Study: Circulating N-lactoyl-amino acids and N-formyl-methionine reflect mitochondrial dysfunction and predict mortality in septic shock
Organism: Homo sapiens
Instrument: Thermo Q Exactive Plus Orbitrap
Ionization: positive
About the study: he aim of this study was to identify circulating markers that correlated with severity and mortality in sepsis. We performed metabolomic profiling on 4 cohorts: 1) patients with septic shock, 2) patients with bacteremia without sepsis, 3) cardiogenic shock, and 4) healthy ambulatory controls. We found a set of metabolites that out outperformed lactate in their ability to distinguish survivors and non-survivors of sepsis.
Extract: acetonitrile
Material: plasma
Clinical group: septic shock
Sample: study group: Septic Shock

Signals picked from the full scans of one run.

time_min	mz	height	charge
3.66	336.053	1.7e6	-
3.66	444.056	1.6e6	-
3.68	265.118	3.4e7	1
3.68	713.067	5.1e6	1
3.68	130.050	4.2e6	1
3.68	717.061	2.3e6	1
3.68	709.073	2.2e6	1
3.70	340.047	2.4e6	-
3.72	304.212	2.9e6	1
3.72	456.332	2.4e6	1
3.72	313.085	1.3e6	1
3.74	169.061	2.4e6	1
3.74	240.102	1.6e6	1
3.74	170.118	1.3e6	-
3.78	130.061	6.2e6	1
3.78	121.028	1.9e6	1
3.80	255.227	4.0e7	1
3.84	146.027	4.8e6	1
3.84	272.070	2.0e6	1
3.84	466.316	1.2e6	1
3.86	162.055	1.3e6	-
3.88	246.170	2.6e6	1
3.88	122.081	1.6e6	1
3.90	430.317	2.1e6	1
4.03	118.123	2.1e6	1
4.07	205.097	1.9e7	1
4.07	188.071	1.3e7	1
4.09	175.071	1.0e7	1
4.09	227.079	2.2e6	1
4.09	243.053	1.6e6	1
4.11	166.086	3.6e8	1
4.11	120.081	1.6e8	1
4.11	259.050	2.1e7	1
4.11	103.054	1.1e7	1
4.11	149.060	3.1e6	1
4.11	118.065	3.1e6	1
4.11	131.049	2.9e6	1
4.11	107.049	2.2e6	1
4.11	210.050	1.8e6	1
4.11	167.084	1.4e6	-
4.11	280.121	1.3e6	1
4.13	121.084	1.4e7	1
4.13	231.074	6.1e6	1
4.13	595.349	1.7e6	1
4.13	192.105	1.5e6	1
4.13	851.005	1.2e6	1
4.15	235.173	3.6e7	1
4.15	209.092	2.1e7	1
4.15	232.154	7.6e6	1
4.15	192.065	4.0e6	1
4.17	462.150	1.1e7	1
4.17	490.286	2.7e6	1
4.17	467.106	2.4e6	1
4.17	610.203	2.2e6	1
4.17	94.065	2.0e6	1
4.17	534.312	1.6e6	1
4.19	86.096	5.2e6	-
4.19	446.259	3.5e6	1
4.21	246.108	2.8e6	1
4.23	402.233	4.3e6	1
4.25	132.102	1.0e8	1
4.25	86.096	3.3e7	1
4.25	133.105	7.1e6	1
4.25	358.207	3.3e6	1
4.25	87.100	2.1e6	-
4.25	257.074	1.9e6	1
4.27	942.940	3.0e6	1
4.27	314.181	2.1e6	1
4.27	88.319	2.0e6	-
4.28	908.956	2.0e7	1
4.28	777.861	1.9e7	1
4.30	794.889	5.1e7	1
4.30	86.096	2.6e7	1
4.30	835.914	3.2e6	1
4.30	88.319	2.9e6	-
4.32	576.106	3.2e6	1
4.32	536.181	1.9e6	1
4.34	481.132	1.9e7	1
4.34	241.070	1.2e7	2
4.34	142.086	6.7e6	1
4.34	270.155	1.7e6	-
4.34	253.128	1.7e6	1
4.36	220.118	2.6e6	1
4.36	503.114	1.6e6	1
4.36	276.181	1.5e6	1
4.38	246.108	1.0e7	1
4.38	202.119	8.5e6	1
4.38	209.102	2.4e6	1
4.38	114.066	1.4e6	-
4.44	86.096	2.8e7	1
4.44	133.105	4.2e6	1
4.44	221.045	3.5e6	1
4.44	199.064	3.3e6	1
4.44	799.843	1.8e6	1
4.44	87.100	1.6e6	-
4.46	130.086	1.6e7	1
4.46	84.081	2.1e6	1
4.46	172.097	1.8e6	1
4.46	148.097	1.3e6	-
4.48	104.107	2.3e6	-
4.48	133.106	2.2e6	1
4.50	204.087	1.3e6	1
4.52	139.050	1.0e7	1
4.52	168.063	9.4e6	1
4.52	146.081	8.1e6	1
4.52	244.079	8.1e6	1
4.52	175.058	1.8e6	1
4.52	260.053	1.3e6	1
4.54	221.158	2.8e7	1
4.54	150.058	2.3e7	1
4.54	218.139	1.5e7	1
4.54	114.055	1.9e6	1
4.54	158.118	1.4e6	1
4.54	132.066	1.3e6	-
4.56	104.107	1.1e8	-
4.56	133.032	6.0e6	1
4.58	86.096	3.2e6	-
4.58	374.035	2.8e6	1
4.58	144.102	2.6e6	-
4.60	503.114	6.3e6	1
4.60	396.043	1.4e6	1
4.62	241.070	1.1e8	2
4.62	481.132	8.5e7	1
4.62	242.068	8.3e6	2
4.62	285.181	6.2e6	1
4.62	86.096	4.1e6	-
4.62	598.211	1.9e6	1
4.64	118.086	7.2e8	1
4.64	235.165	1.4e8	1
4.64	144.102	7.4e7	1
4.64	119.090	3.9e7	1
4.64	257.147	2.6e7	1
4.64	221.186	2.5e7	1
4.64	140.068	1.5e7	1
4.64	283.163	3.0e6	1
4.64	352.244	2.1e6	-
4.66	261.181	2.8e7	1
4.66	247.201	4.4e6	1
4.66	281.198	3.8e6	2
4.66	287.196	1.8e6	1
4.66	156.042	1.7e6	-
4.68	294.213	2.1e6	1
4.68	166.084	1.3e6	-
4.68	118.129	1.2e6	-
4.70	145.105	6.5e6	1
4.72	176.139	1.1e7	1
4.72	178.086	2.3e6	1
4.72	98.096	2.1e6	1
4.72	202.155	2.1e6	1
4.74	182.081	2.0e7	-
4.74	177.135	6.7e6	1
4.76	104.107	1.7e8	1
4.76	105.110	9.4e6	1
4.78	182.081	4.8e7	1
4.78	165.055	8.8e6	1
4.78	136.076	8.2e6	1
4.78	411.049	3.1e6	1
4.78	123.044	2.6e6	1
4.78	119.049	1.3e6	1
4.82	138.055	1.3e7	1
4.82	180.049	4.4e6	1
4.82	241.079	1.8e6	1
4.82	391.101	1.4e6	-
4.84	148.097	3.6e6	1
4.86	72.081	2.3e7	1
4.86	350.085	5.0e6	1
4.86	445.182	2.7e6	1
4.86	366.058	2.2e6	1
4.86	188.103	1.9e6	1
4.86	119.016	1.7e6	1
4.86	345.129	1.6e6	1
4.86	152.071	1.3e6	1
4.88	72.081	2.6e7	1
4.88	160.097	5.0e6	1
4.88	148.004	3.0e6	-
4.88	158.067	2.8e6	1
4.88	212.103	1.6e6	1
4.88	243.101	1.3e6	-
4.90	126.022	3.1e7	1
4.90	520.218	7.9e6	1
4.92	262.165	4.7e6	1
4.92	506.202	4.3e6	1
4.94	86.096	5.0e6	1
4.94	171.076	4.8e6	1
4.96	104.071	1.2e7	1
4.96	169.986	1.5e6	-
4.98	204.123	4.9e8	1
4.98	207.142	9.5e7	1
4.98	85.028	4.6e6	1
4.98	226.105	4.1e6	1
4.98	407.238	3.2e6	-
4.98	205.121	1.6e6	-
4.98	410.257	1.2e6	-
5.00	229.155	6.7e7	1
5.00	508.150	2.0e6	1
5.00	188.176	1.8e6	1
5.02	130.086	1.1e7	1
5.02	138.053	4.8e6	1
5.02	116.076	3.6e6	-
5.02	180.049	2.8e6	-
5.02	184.058	2.0e6	-
5.02	160.034	1.4e6	-
5.02	116.065	1.3e6	-
5.04	233.063	2.5e6	1
5.04	204.030	2.0e6	-
5.04	137.071	1.7e6	1
5.04	140.068	1.6e6	-
5.04	211.069	1.2e6	-
5.06	116.071	7.1e8	1
5.06	117.074	4.1e7	1
5.06	70.065	1.5e7	1
5.06	199.069	2.1e6	1
5.06	158.092	2.1e6	-
5.08	205.068	8.0e7	1
5.08	209.073	4.9e7	-
5.08	241.154	3.9e6	1
5.08	173.092	3.8e6	1
5.08	383.116	1.9e6	1
5.08	389.136	1.6e6	-
5.09	203.053	1.2e8	1
5.09	182.048	5.4e6	1
5.09	182.081	3.3e6	-
5.09	186.112	3.2e6	1
5.09	208.069	3.1e6	-
5.09	250.099	2.5e6	-
5.09	183.086	1.6e6	1
5.09	481.132	1.6e6	1
5.09	158.067	1.6e6	-
5.11	244.079	6.3e6	1
5.11	231.055	6.2e6	1
5.11	648.335	3.0e6	1
5.11	219.026	2.0e6	-
5.11	626.353	1.8e6	1
5.11	241.070	1.8e6	2
5.11	86.096	1.6e6	-
5.11	271.047	1.3e6	-
5.11	249.065	1.3e6	-
5.13	248.149	1.7e7	1
5.13	282.120	1.2e7	1
5.13	141.066	1.2e7	1
5.13	164.074	4.4e6	1
5.13	198.087	2.9e6	1
5.13	161.128	1.6e6	1
5.15	432.047	4.7e7	1
5.15	157.061	6.7e6	1
5.15	70.065	5.9e6	-
5.15	147.047	5.4e6	1
5.15	436.041	4.4e6	1
5.15	204.134	3.1e6	1
5.15	256.014	1.9e6	1
5.15	454.029	1.3e6	1
5.17	198.097	9.4e6	1
5.17	180.087	4.5e6	1
5.17	204.118	3.8e6	-
5.17	186.107	1.9e6	-
5.17	312.111	1.7e6	-
5.17	145.050	1.3e6	1
5.19	414.054	1.6e7	1
5.19	247.092	1.3e7	1
5.19	370.064	1.4e6	1
5.21	104.071	2.5e7	1
5.23	286.120	2.2e6	-
5.23	402.054	1.3e6	1
5.25	106.086	3.3e6	1
5.25	263.074	2.2e6	1
5.25	142.086	1.9e6	1
5.27	240.062	1.1e7	1
5.27	157.061	5.3e6	-
5.27	128.071	2.6e6	1
5.27	492.186	2.3e6	1
5.27	344.134	2.3e6	1
5.27	112.051	1.9e6	-
5.27	302.121	1.8e6	1
5.27	127.050	1.8e6	1
5.27	413.141	1.6e6	-
5.27	262.044	1.4e6	-
5.27	132.077	1.4e6	-
5.27	271.092	1.3e6	1
5.29	169.036	1.3e7	1
5.29	280.139	8.4e6	1
5.29	269.124	8.4e6	1
5.29	286.159	3.1e6	-
5.29	134.081	2.0e6	1
5.31	295.129	3.8e6	-
5.31	346.222	2.8e6	1
5.33	122.081	5.8e7	1
5.33	131.118	8.6e6	1
5.33	114.092	2.8e6	1
5.33	344.207	2.0e6	1
5.35	90.055	3.6e6	-
5.35	148.043	2.9e6	1
5.37	219.027	3.9e6	1
5.37	225.047	1.9e6	-
5.37	143.082	1.9e6	-
5.43	156.042	2.0e6	-
5.45	316.920	2.2e6	1
5.45	218.943	1.7e6	1
5.47	137.944	6.4e6	1
5.47	470.806	3.9e6	1
5.47	119.925	2.6e6	-
5.47	530.827	1.6e6	1
5.49	234.917	1.4e8	1
5.49	332.894	1.1e8	1
5.49	430.871	2.1e7	1
5.49	528.848	1.7e7	1
5.49	290.884	1.4e7	1
5.49	626.825	1.2e7	1
5.49	372.829	8.1e6	1
5.49	336.890	3.3e6	1
5.49	666.760	3.0e6	1
5.49	724.802	2.8e6	1
5.49	192.907	2.8e6	-
5.49	274.852	2.3e6	1
5.49	568.783	2.0e6	1
5.49	764.737	1.9e6	1
5.49	140.936	1.7e6	-
5.49	628.803	1.5e6	1
5.49	486.837	1.4e6	1
5.49	822.779	1.3e6	1
5.50	136.940	2.9e8	1
5.50	176.875	7.7e7	-
5.50	238.913	2.3e6	-
5.50	334.874	2.1e6	-
5.52	364.931	1.3e7	1
5.52	361.921	5.3e6	1
5.52	560.885	3.5e6	1
5.52	658.861	3.1e6	-
5.52	660.862	1.4e6	-
5.52	557.875	1.4e6	-
5.52	459.898	1.3e6	-
5.54	168.977	5.5e7	-
5.54	165.967	2.1e7	1
5.54	93.065	1.6e7	-
5.54	266.954	1.1e7	1
5.54	170.975	7.9e6	-
5.54	90.055	5.2e6	-
5.54	263.944	4.1e6	1
5.54	462.908	3.1e6	-
5.54	119.925	2.9e6	-
5.54	298.990	2.1e6	-
5.54	396.967	2.1e6	-
5.54	322.920	2.0e6	-
5.54	295.980	1.7e6	-
5.54	393.957	1.4e6	-
5.54	690.898	1.3e6	-
5.54	404.866	1.3e6	-
5.56	94.930	3.5e7	-
5.58	178.873	1.7e7	1
5.58	173.052	1.1e7	-
5.58	170.033	1.0e7	-
5.58	207.989	6.5e6	-
5.58	211.007	6.1e6	-
5.58	132.077	5.8e6	1
5.58	96.928	5.5e6	-
5.58	135.096	5.2e6	1
5.58	246.004	2.3e6	-
5.58	330.819	1.6e6	-
5.58	343.981	1.5e6	-
5.58	305.965	1.4e6	-
5.58	308.984	1.4e6	-
5.62	114.032	4.9e6	-
5.62	307.102	3.1e6	-
5.62	298.045	1.3e6	-
5.64	209.125	1.5e8	1
5.64	200.068	7.8e7	1
5.64	94.930	3.5e7	-
5.64	140.995	8.1e6	1
5.64	370.230	2.9e6	-
5.64	379.286	2.6e6	-
5.64	203.087	2.2e6	-
5.64	208.119	1.4e6	-
5.66	332.274	4.9e6	-
5.66	341.331	3.6e6	-
5.66	76.076	2.7e6	-
5.66	195.977	1.5e6	-
5.68	171.169	2.8e8	1
5.68	162.113	2.1e8	1
5.68	165.131	5.3e6	-
5.68	120.066	5.3e6	-
5.68	170.163	2.9e6	-
5.68	317.056	1.6e6	-
5.68	151.144	1.3e6	-
5.70	129.066	4.9e7	1
5.70	153.158	1.8e7	-
5.70	160.901	9.2e6	-
5.70	218.943	4.1e6	-
5.70	203.175	3.3e6	-
5.70	83.060	2.7e6	-
5.70	204.123	1.7e6	-
5.72	144.927	2.1e7	-
5.72	173.030	1.7e7	-
5.72	102.091	1.5e7	1
5.72	191.114	1.4e7	-
5.72	120.966	1.4e7	-
5.72	193.151	1.4e7	1
5.72	184.094	9.6e6	1
5.72	151.048	8.6e6	-
5.72	242.962	7.2e6	-
5.72	300.946	4.5e6	-
5.72	78.956	2.9e6	-
